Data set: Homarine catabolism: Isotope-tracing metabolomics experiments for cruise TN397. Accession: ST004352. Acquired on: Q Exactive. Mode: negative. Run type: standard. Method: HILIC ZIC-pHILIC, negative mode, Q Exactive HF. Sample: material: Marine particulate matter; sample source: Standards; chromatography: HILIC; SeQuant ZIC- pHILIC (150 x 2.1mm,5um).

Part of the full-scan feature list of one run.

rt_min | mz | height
9.75 | 93.0003 | 4.7e4
9.78 | 225.0379 | 1.3e5
9.79 | 205.0716 | 5.9e4
9.79 | 281.0338 | 4.1e4
9.81 | 99.0077 | 2.8e5
9.81 | 377.0216 | 1.2e5
9.81 | 84.0272 | 6.6e4
9.81 | 157.0113 | 6.4e4
9.81 | 243.0361 | 6.3e4
9.81 | 83.0127 | 6.0e4
9.81 | 143.0705 | 4.7e4
9.82 | 407.1199 | 3.0e5
9.82 | 100.9845 | 1.2e5
9.82 | 217.0716 | 1.1e5
9.82 | 414.1443 | 9.1e4
9.82 | 101.5250 | 4.9e4
9.84 | 266.0519 | 2.6e5
9.84 | 61.0270 | 1.3e5
9.84 | 61.0368 | 1.2e5
9.84 | 256.2363 | 5.7e4
9.85 | 108.0311 | 9.7e4
9.87 | 94.0336 | 2.8e5
9.87 | 334.0270 | 1.8e5
9.87 | 109.9409 | 5.3e4
9.88 | 116.0707 | 4.5e5
9.88 | 182.0429 | 7.4e4
9.88 | 112.0142 | 4.6e4
9.88 | 151.0616 | 4.2e4
9.90 | 189.0764 | 4.4e5
9.91 | 107.0369 | 6.9e4
9.91 | 171.1384 | 5.4e4
9.94 | 183.0671 | 5.8e4
9.96 | 61.0269 | 1.4e5
9.97 | 201.0773 | 8.9e4
9.97 | 199.1700 | 5.0e4
9.99 | 292.0166 | 9.1e4
9.99 | 61.0057 | 5.8e4
9.99 | 129.0296 | 5.0e4
10.00 | 101.0345 | 7.2e4
10.03 | 122.0349 | 5.4e5
10.03 | 134.0350 | 5.3e5
10.03 | 105.0447 | 4.7e5
10.03 | 171.0669 | 4.6e5
10.03 | 157.0512 | 4.6e5
10.03 | 130.0401 | 4.5e5
10.03 | 163.0618 | 4.4e5
10.03 | 118.0400 | 4.4e5
10.03 | 150.0664 | 4.3e5
10.03 | 147.0668 | 3.8e5
10.03 | 159.0669 | 3.7e5
10.03 | 146.0715 | 3.5e5
10.03 | 90.0086 | 3.1e5
10.03 | 108.0192 | 2.9e5
10.03 | 190.0617 | 2.7e5
10.03 | 175.0619 | 2.7e5
10.03 | 177.0775 | 2.6e5
10.03 | 162.0666 | 2.6e5
10.03 | 134.0714 | 2.5e5
10.03 | 173.0826 | 2.4e5
10.03 | 108.0557 | 2.4e5
10.03 | 135.0667 | 2.3e5
10.03 | 138.0664 | 2.3e5
10.03 | 172.0621 | 2.1e5
10.03 | 202.0731 | 1.9e5
10.03 | 144.0558 | 1.8e5
10.03 | 116.0244 | 1.6e5
10.03 | 184.0623 | 1.6e5
10.03 | 139.0504 | 1.6e5
10.03 | 137.0347 | 1.5e5
10.03 | 198.0781 | 1.5e5
10.03 | 200.0937 | 1.5e5
10.03 | 135.0554 | 1.5e5
10.03 | 84.0192 | 1.5e5
10.03 | 179.0569 | 1.4e5
10.03 | 140.0456 | 1.4e5
10.03 | 190.0729 | 1.4e5
10.03 | 94.0400 | 1.3e5
10.03 | 173.0461 | 1.2e5
10.03 | 158.0464 | 1.2e5
10.03 | 174.0778 | 1.2e5
10.03 | 216.0890 | 1.2e5
10.03 | 164.0458 | 1.2e5
10.03 | 138.0300 | 1.2e5
10.03 | 152.0458 | 1.1e5
10.03 | 96.0080 | 1.1e5
10.03 | 104.0243 | 1.1e5
10.03 | 185.0826 | 1.1e5
10.03 | 151.0617 | 9.7e4
10.03 | 191.0932 | 9.5e4
10.03 | 165.0775 | 9.5e4
10.03 | 119.0604 | 9.4e4
10.03 | 225.0892 | 9.4e4
10.03 | 178.0615 | 9.0e4
10.03 | 164.0823 | 8.9e4
10.03 | 137.0459 | 8.6e4
10.03 | 154.0614 | 8.6e4
10.03 | 174.0666 | 8.5e4
10.03 | 162.0778 | 8.4e4
10.03 | 123.0190 | 8.2e4
10.03 | 193.0727 | 8.1e4
10.03 | 210.0783 | 7.5e4
10.03 | 85.0396 | 7.1e4
10.03 | 95.0603 | 6.7e4
10.03 | 80.0106 | 6.2e4
10.03 | 110.0237 | 6.1e4
10.03 | 115.0503 | 5.9e4
10.03 | 191.0569 | 5.7e4
10.03 | 124.0140 | 5.5e4
10.03 | 99.0553 | 5.5e4
10.03 | 242.1041 | 4.9e4
10.03 | 124.0602 | 4.6e4
10.03 | 61.0099 | 4.5e4
10.03 | 143.0352 | 4.4e4
10.03 | 117.0447 | 4.1e4
10.06 | 214.0807 | 9.3e4
10.06 | 94.9306 | 5.4e4
10.08 | 122.0349 | 2.6e5
10.08 | 229.0718 | 4.6e4
10.08 | 211.9119 | 4.5e4
10.10 | 96.9763 | 5.2e5
10.11 | 218.0490 | 5.7e4
10.13 | 232.9245 | 1.3e5
10.13 | 310.9024 | 8.4e4
10.13 | 78.9657 | 5.7e4
10.13 | 292.8919 | 5.2e4
10.14 | 61.0016 | 2.4e5
10.14 | 140.0708 | 5.3e4
10.16 | 91.0389 | 6.3e4
10.17 | 250.0934 | 2.5e5
10.17 | 284.2679 | 4.6e4
10.17 | 95.0603 | 4.1e4
10.17 | 116.0343 | 4.1e4
10.20 | 151.0505 | 6.6e4
10.20 | 122.0714 | 5.7e4
10.20 | 213.0879 | 4.8e4
10.20 | 174.0779 | 4.4e4
10.22 | 174.9541 | 1.4e5
10.22 | 61.0270 | 9.3e4
10.23 | 80.0106 | 4.8e4
10.25 | 61.0172 | 5.5e5
10.28 | 199.1699 | 5.5e4
10.29 | 137.9396 | 2.8e5
10.29 | 82.9598 | 5.1e4
10.29 | 132.9834 | 4.5e4
10.32 | 76.9868 | 2.3e5
10.32 | 110.0237 | 7.8e4
10.32 | 61.0096 | 5.3e4
10.32 | 99.0553 | 4.8e4
10.32 | 109.0508 | 4.3e4
10.34 | 122.0349 | 4.3e5
10.34 | 147.0668 | 2.9e5
10.34 | 66.0085 | 2.9e5
10.34 | 175.0619 | 2.8e5
10.34 | 146.0715 | 2.3e5
10.34 | 149.0460 | 2.1e5
10.34 | 222.0981 | 1.6e5
10.34 | 198.0781 | 1.6e5
10.34 | 134.0715 | 1.5e5
10.34 | 135.0667 | 1.4e5
10.34 | 190.0616 | 1.3e5
10.34 | 89.0134 | 1.3e5
10.34 | 119.0241 | 1.3e5
10.34 | 200.0938 | 1.2e5
10.34 | 161.0825 | 9.6e4
10.34 | 216.0889 | 9.5e4
10.34 | 156.0558 | 9.3e4
10.34 | 174.0777 | 8.5e4
10.34 | 158.0464 | 8.1e4
10.34 | 135.0303 | 8.0e4
10.34 | 225.0891 | 7.1e4
10.34 | 185.0826 | 7.0e4
10.34 | 146.0544 | 6.4e4
10.34 | 164.0458 | 6.3e4
10.34 | 158.0716 | 6.2e4
10.34 | 185.0453 | 5.9e4
10.34 | 137.0458 | 5.7e4
10.34 | 95.0603 | 4.5e4
10.34 | 115.0503 | 4.5e4
10.34 | 126.0299 | 4.1e4
10.34 | 116.0343 | 4.1e4
10.39 | 89.0233 | 3.5e5
10.39 | 328.0277 | 7.0e4
10.39 | 228.0696 | 5.5e4
10.40 | 144.1021 | 1.4e5
10.40 | 61.0271 | 1.1e5
10.40 | 93.0447 | 9.9e4
10.40 | 114.0298 | 5.7e4
10.40 | 206.1030 | 5.5e4
10.42 | 97.0032 | 8.2e4
10.42 | 139.9372 | 6.6e4
10.42 | 215.0096 | 4.5e4
10.43 | 129.0296 | 5.5e4
10.43 | 158.0392 | 4.3e4
10.45 | 114.0550 | 4.3e4
10.48 | 214.0798 | 8.2e4
10.48 | 256.2363 | 4.7e4
10.49 | 218.0668 | 4.9e5
10.49 | 61.0021 | 2.5e5
10.49 | 61.0273 | 9.6e4
10.49 | 94.9306 | 4.9e4
